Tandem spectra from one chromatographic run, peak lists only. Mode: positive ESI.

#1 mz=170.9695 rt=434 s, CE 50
46.0651, 100;
72.0445, 99;
89.0713, 80;
55.0543, 57;
56.0850, 34

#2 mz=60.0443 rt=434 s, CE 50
60.0443, 100;
43.0178, 40;
42.0337, 3

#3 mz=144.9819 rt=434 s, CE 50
121.9663, 100;
100.1118, 82;
58.0651, 52;
72.0809, 49;
68.9469, 35;
52.0804, 31;
101.0272, 30

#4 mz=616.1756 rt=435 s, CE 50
616.1756, 100;
498.1494, 68;
557.1617, 64;
497.1410, 44;
483.1269, 13;
482.1165, 8;
467.0868, 3

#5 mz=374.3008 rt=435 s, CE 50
67.3190, 100;
127.4149, 94;
137.8284, 94

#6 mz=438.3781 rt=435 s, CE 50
75.6759, 100;
59.5279, 98

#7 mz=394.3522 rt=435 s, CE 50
50.6491, 100;
67.8096, 93;
281.6615, 90;
106.0795, 90;
52.7163, 81;
81.2816, 80

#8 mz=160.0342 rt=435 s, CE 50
72.0809, 100;
54.9688, 68;
140.8356, 64;
88.0752, 60;
42.0189, 59;
110.9825, 54

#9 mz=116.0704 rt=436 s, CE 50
70.0651, 100;
116.0705, 35

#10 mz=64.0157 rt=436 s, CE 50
57.3873, 100;
59.3904, 81

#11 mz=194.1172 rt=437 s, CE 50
135.0440, 100;
194.1172, 69;
107.0495, 25;
58.0653, 25

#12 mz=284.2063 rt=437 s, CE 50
219.5524, 100;
239.1479, 93;
157.6647, 82;
81.0664, 78;
86.8519, 78;
222.2452, 77;
76.2000, 77

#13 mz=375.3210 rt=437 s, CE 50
366.2468, 100;
94.5625, 94;
117.2797, 92;
66.1609, 90;
115.3200, 88;
61.6977, 83;
71.8729, 79

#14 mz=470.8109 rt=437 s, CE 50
335.8980, 100;
451.0345, 96;
195.1600, 91;
50.9650, 90;
249.2259, 87

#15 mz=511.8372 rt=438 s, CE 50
342.9761, 100;
147.9494, 98;
61.0894, 95;
171.0038, 93;
225.9189, 92;
250.1128, 91;
247.9789, 91;
398.7089, 88;
342.3182, 87;
432.9828, 85;
82.9157, 84;
261.1417, 84;
161.8911, 84;
405.7147, 82;
85.8973, 82;
409.2991, 81;
99.0620, 80;
253.0116, 80

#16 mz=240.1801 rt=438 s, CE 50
93.0961, 100;
58.0649, 97;
87.7658, 91;
107.5569, 87;
50.7460, 82;
66.8521, 81;
73.9953, 79;
107.5665, 79

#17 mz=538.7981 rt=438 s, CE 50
173.2046, 100;
61.1975, 97;
182.3665, 92

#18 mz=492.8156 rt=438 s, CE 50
488.3843, 100;
183.8870, 98;
432.3156, 94;
329.8230, 87;
62.9354, 86;
247.1480, 86;
434.9112, 86;
151.1234, 85;
302.1018, 85;
116.9037, 84;
330.9623, 81;
148.8300, 80;
270.9422, 80;
319.9224, 80;
184.1086, 79;
438.6507, 79;
268.1107, 79;
241.7392, 78

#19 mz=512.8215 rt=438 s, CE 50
276.9341, 100;
63.6098, 92;
123.1841, 89;
207.7231, 89;
122.3959, 89;
54.4717, 86;
163.3957, 84;
84.9184, 83;
82.9711, 82;
96.7470, 80

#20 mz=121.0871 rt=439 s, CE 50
74.0785, 100;
121.0873, 28;
93.5116, 4;
59.4037, 3

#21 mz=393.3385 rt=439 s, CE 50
322.2516, 100;
251.1662, 21;
79.9663, 20;
162.9130, 18;
275.1742, 17;
282.2682, 17

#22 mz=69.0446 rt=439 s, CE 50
69.0447, 100;
65.4346, 14;
43.6367, 13

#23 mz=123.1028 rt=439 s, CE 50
76.0941, 100;
80.0495, 54;
51.6522, 17;
94.7334, 15;
46.6307, 15;
90.3590, 14;
49.7899, 14

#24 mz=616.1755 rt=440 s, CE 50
616.1756, 100;
557.1625, 81;
498.1486, 74;
497.1427, 53;
483.1306, 9;
496.1368, 5;
468.1043, 4;
71.0110, 4;
70.9442, 4;
176.1814, 4

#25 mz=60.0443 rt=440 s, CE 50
60.0443, 100;
43.0178, 37;
42.0336, 1;
49.1686, 1;
55.3027, 1;
51.9024, 1;
57.6210, 1

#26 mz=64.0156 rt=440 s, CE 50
52.5123, 100

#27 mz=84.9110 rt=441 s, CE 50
84.9111, 100;
59.4706, 3;
83.1208, 3;
71.1264, 2;
68.2853, 2

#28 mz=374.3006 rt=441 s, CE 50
335.4702, 100;
149.5936, 85;
84.8295, 74;
118.8163, 74;
53.6253, 72

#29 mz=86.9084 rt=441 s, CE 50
86.9085, 100;
47.7680, 6;
68.0750, 5;
52.5673, 5

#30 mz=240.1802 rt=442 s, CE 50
116.0299, 100;
205.8397, 94;
78.6637, 92;
68.4277, 91;
229.3721, 89;
120.3737, 87;
82.3592, 84

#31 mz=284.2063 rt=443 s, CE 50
138.0185, 100;
118.1441, 95;
146.5592, 95;
112.8453, 92;
171.4388, 91;
118.5633, 87;
88.4659, 85;
221.3573, 85;
157.5765, 76

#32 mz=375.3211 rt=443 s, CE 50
125.2791, 100;
82.6378, 93;
206.1257, 89;
148.8820, 86

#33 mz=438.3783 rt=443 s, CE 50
114.2376, 100;
434.7795, 97;
226.3084, 96;
62.3063, 87;
57.3665, 84;
168.4935, 83

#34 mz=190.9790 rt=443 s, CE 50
105.9631, 100;
94.6233, 83;
84.8319, 81;
50.2266, 81;
45.5566, 80;
51.4677, 77;
77.9980, 77;
49.3430, 74

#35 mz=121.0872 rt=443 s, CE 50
74.0784, 100;
121.0874, 36;
56.3626, 8;
77.5066, 7;
69.8529, 7;
96.5922, 7;
66.4262, 7;
86.8356, 6;
67.1919, 6;
65.8947, 6

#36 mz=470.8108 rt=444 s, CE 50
233.7530, 100;
170.9767, 87;
251.2589, 80;
97.9168, 79;
72.9895, 76;
57.9992, 73;
322.0826, 68

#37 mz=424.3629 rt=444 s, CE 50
215.1316, 100;
216.0592, 92;
73.0665, 89;
70.8899, 87;
269.2318, 86;
199.9830, 83

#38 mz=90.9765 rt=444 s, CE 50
51.2789, 100;
67.6140, 98;
65.3611, 90;
87.2022, 82;
65.1784, 78;
64.1381, 74

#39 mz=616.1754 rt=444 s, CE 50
616.1751, 100;
498.1495, 91;
557.1624, 85;
497.1416, 56;
483.1262, 16;
482.1153, 10;
498.2372, 7;
468.1007, 5;
226.8875, 5;
306.7108, 5;
269.8826, 4;
69.9346, 4

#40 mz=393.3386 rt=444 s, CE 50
322.2543, 100;
341.1793, 23;
163.0705, 22;
73.0368, 21

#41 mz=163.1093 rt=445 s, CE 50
61.0286, 100;
60.0808, 94;
59.0492, 67;
103.0948, 56;
58.0652, 48;
57.0334, 42;
43.0178, 42;
61.0842, 42;
97.1176, 32;
60.0764, 30

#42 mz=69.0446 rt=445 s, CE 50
69.0448, 100;
47.2389, 15;
44.6026, 14;
41.5781, 13

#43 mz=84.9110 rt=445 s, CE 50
84.9111, 100;
84.9328, 1

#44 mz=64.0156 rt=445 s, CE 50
42.3749, 100

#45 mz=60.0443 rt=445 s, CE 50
60.0443, 100;
43.0178, 31;
42.0338, 2;
45.5895, 1

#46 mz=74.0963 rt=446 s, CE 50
74.0963, 100;
46.0650, 11

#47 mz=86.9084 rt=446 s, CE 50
86.9085, 100;
84.0791, 2;
48.0710, 1

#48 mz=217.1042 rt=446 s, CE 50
217.1041, 100;
79.7994, 83;
59.3814, 82;
52.1884, 82;
49.3280, 76;
111.5313, 73;
73.8784, 71;
127.7073, 69;
189.2284, 69;
49.2631, 69;
139.5419, 69;
58.6789, 68;
130.3137, 68

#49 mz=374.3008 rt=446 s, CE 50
245.1440, 100;
188.7206, 93;
176.2514, 90;
55.8499, 85;
94.2704, 83;
96.0194, 81

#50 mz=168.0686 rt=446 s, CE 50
168.0687, 100;
55.4780, 53;
56.3794, 48;
74.9199, 47

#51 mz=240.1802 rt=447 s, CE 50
153.8783, 100;
121.0364, 92;
85.8501, 91;
123.1758, 90

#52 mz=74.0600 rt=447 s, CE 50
46.0650, 100;
74.0600, 8

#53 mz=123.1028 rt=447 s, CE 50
76.0942, 100;
80.0495, 55;
42.9448, 20;
42.9426, 19;
88.0059, 17

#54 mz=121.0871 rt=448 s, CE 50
74.0785, 100;
121.0875, 23;
70.2298, 9;
79.6982, 8

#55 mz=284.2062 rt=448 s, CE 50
126.1985, 100;
51.4798, 99;
50.1524, 98

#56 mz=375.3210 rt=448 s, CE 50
64.0873, 100;
196.7564, 96;
280.9352, 88;
115.5363, 79;
67.5304, 78;
94.3870, 77;
70.8928, 74

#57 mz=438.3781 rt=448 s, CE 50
73.0803, 100;
321.1395, 93;
172.6053, 92;
79.4051, 86;
122.7643, 85;
62.0727, 79

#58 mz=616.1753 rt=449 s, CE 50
616.1757, 100;
498.1502, 84;
557.1625, 78;
497.1428, 45;
483.1281, 17;
498.2361, 7;
468.1027, 7;
482.1175, 6;
128.1402, 5;
407.9019, 5

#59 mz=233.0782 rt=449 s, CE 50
192.7934, 100;
106.6196, 100;
64.2831, 92;
150.7018, 90;
184.4418, 88;
50.9651, 87;
61.1630, 84;
111.0461, 84

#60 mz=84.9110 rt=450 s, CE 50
84.9111, 100;
67.0882, 1

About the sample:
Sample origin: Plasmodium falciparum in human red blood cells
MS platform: Thermo Orbitrap Exploris 240
Dose: 41 µM
Material: red blood cells
Health: infected
Time: 12 h
Strain: PfD7-GFP
This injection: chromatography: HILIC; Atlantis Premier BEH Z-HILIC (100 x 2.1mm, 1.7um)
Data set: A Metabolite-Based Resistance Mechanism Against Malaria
